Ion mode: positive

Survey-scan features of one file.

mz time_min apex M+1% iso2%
590.561 15.00 3.1e1 - -
453.796 15.00 2.5e1 - -
335.176 15.00 2.2e1 - -
618.600 15.00 2.2e1 - -
650.657 15.00 1.7e1 - -
538.186 15.00 1.4e1 - -
480.440 15.01 1.9e1 - -
270.601 15.01 1.8e1 - -
241.886 15.01 1.5e1 - -
638.655 15.01 1.5e1 - -
521.212 15.01 1.2e1 - -
555.569 15.01 1.2e1 - -
552.553 15.02 3.1e1 - -
540.552 15.02 3.1e1 - -
534.496 15.02 3.0e1 - -
520.493 15.02 2.9e1 - -
604.574 15.02 2.0e1 - -
581.207 15.02 1.5e1 - -
113.962 15.02 1.4e1 - -
558.494 15.02 1.1e1 - -
594.599 15.03 2.9e1 - -
582.228 15.03 2.2e1 - -
1026.471 15.03 1.1e1 - -
291.616 15.04 3.2e1 - -
580.206 15.04 2.4e1 - -
113.969 15.04 1.6e1 - -
154.973 15.04 1.4e1 - -
142.987 15.04 3.0e1 - -
535.500 15.04 1.9e1 - -
927.237 15.04 1.5e1 - -
575.546 15.04 1.3e1 - -
145.960 15.05 4.6e1 - -
542.204 15.05 4.3e1 - -
494.475 15.05 2.5e1 - -
568.582 15.05 2.2e1 - -
556.588 15.05 1.4e1 - -
271.599 15.05 1.4e1 - -
626.653 15.05 1.2e1 - -
270.102 15.06 5.1e1 - -
524.526 15.06 4.3e1 - -
101.011 15.06 4.2e1 - -
578.561 15.06 2.8e1 - -
634.635 15.06 2.7e1 - -
987.508 15.06 1.9e1 - -
602.568 15.06 1.9e1 - -
1025.493 15.06 1.9e1 - -
536.191 15.06 1.8e1 - -
492.454 15.06 1.6e1 - -
142.993 15.07 3.0e1 - -
687.137 15.07 2.8e1 - -
685.124 15.07 2.6e1 - -
632.610 15.07 2.3e1 - -
241.894 15.07 1.9e1 - -
102.129 15.07 1.8e1 - -
586.536 15.07 1.3e1 - -
610.630 15.08 2.8e1 - -
682.145 15.08 2.3e1 52 -
596.601 15.08 2.0e1 - -
1021.499 15.08 1.1e1 - -
533.486 15.09 2.5e1 - -
498.497 15.09 2.3e1 - -
433.231 15.09 2.2e1 - -
313.905 15.09 1.5e1 - -
641.129 15.09 3.7e1 - -
522.510 15.09 2.7e1 - -
568.590 15.09 2.1e1 - -
616.567 15.09 2.0e1 - -
156.995 15.09 1.9e1 - -
241.885 15.09 1.8e1 - -
270.608 15.09 1.7e1 - -
606.602 15.10 4.2e1 - -
138.983 15.10 2.8e1 - -
644.618 15.10 1.9e1 - -
686.152 15.10 1.3e1 - -
520.484 15.11 3.2e1 - -
566.565 15.11 3.0e1 - -
554.567 15.11 2.8e1 - -
537.516 15.11 1.9e1 - -
136.023 15.11 1.6e1 - -
290.614 15.11 1.4e1 - -
186.987 15.12 4.8e1 - -
580.219 15.12 3.4e1 - -
486.300 15.12 1.9e1 - -
715.207 15.12 1.5e1 - -
688.149 15.12 1.3e1 - -
541.562 15.12 1.3e1 - -
115.968 15.13 6.2e1 - -
506.261 15.13 3.8e1 - -
590.561 15.13 3.2e1 - -
304.979 15.13 2.4e1 - -
113.968 15.13 2.0e1 - -
581.588 15.13 1.7e1 - -
605.591 15.13 1.6e1 - -
547.492 15.13 1.6e1 - -
544.487 15.13 1.2e1 - -
111.787 15.13 1.2e1 - -
435.262 15.13 1.2e1 - -
546.505 15.14 3.1e1 - -
117.963 15.14 2.4e1 - -
291.621 15.14 2.0e1 - -
